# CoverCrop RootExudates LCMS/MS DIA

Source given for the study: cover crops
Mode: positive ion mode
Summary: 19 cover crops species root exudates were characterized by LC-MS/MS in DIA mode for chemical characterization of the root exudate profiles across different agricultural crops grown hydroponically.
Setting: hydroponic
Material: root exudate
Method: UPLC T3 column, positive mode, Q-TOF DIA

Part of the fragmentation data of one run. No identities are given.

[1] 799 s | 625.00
100.0756 43
149.0236 45
201.0462 81
279.0937 76
318.2245 48
322.2525 39
332.2372 35
334.2524 36
366.3733 37
441.2977 100

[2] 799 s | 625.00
100.0762 43
149.0242 50
201.0465 63
279.0932 63
318.2241 69
322.2534 34
332.2369 31
334.2527 35
366.3737 28
441.2978 100

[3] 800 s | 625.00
100.0763 43
149.0242 52
201.0466 72
279.0935 72
318.2246 100
320.2351 26
322.2532 30
332.2369 29
334.2530 36
441.2981 97

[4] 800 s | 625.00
100.0758 28
149.0243 39
201.0466 45
279.0933 49
318.2246 100
320.2352 22
322.2532 25
332.2373 24
334.2531 25
441.2977 67

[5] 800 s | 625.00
100.0760 24
149.0235 33
201.0468 38
279.0937 39
318.2245 100
319.2282 22
320.2343 20
322.2528 21
334.2531 23
441.2982 56

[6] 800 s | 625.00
100.0757 22
149.0240 27
201.0469 38
279.0935 37
318.2250 100
319.2278 21
320.2346 19
322.2536 17
334.2532 20
441.2982 48

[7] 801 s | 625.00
100.0759 23
149.0238 32
201.0462 41
279.0936 40
318.2247 100
319.2277 22
320.2340 19
322.2524 19
334.2525 21
441.2977 51

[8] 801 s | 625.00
100.0760 30
149.0241 39
201.0467 54
279.0934 52
318.2246 100
322.2531 28
334.2527 27
441.2973 65
493.3488 27
621.4323 23

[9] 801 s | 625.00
100.0760 43
149.0235 50
201.0462 86
279.0936 90
318.2242 100
327.2529 42
334.2526 44
441.2979 92
493.3492 60
621.4317 47

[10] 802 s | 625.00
100.0760 50
149.0236 58
201.0468 87
279.0932 87
318.2247 74
327.2543 70
334.2521 49
441.2987 100
493.3502 86
621.4329 68

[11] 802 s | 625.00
100.0757 44
149.0237 51
201.0466 84
279.0935 88
322.2528 41
327.2530 77
334.2523 46
441.2974 86
493.3496 100
621.4327 71

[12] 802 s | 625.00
100.0762 45
149.0231 39
201.0466 81
279.0933 78
322.2531 39
327.2530 74
334.2530 47
441.2979 76
493.3506 100
621.4327 81
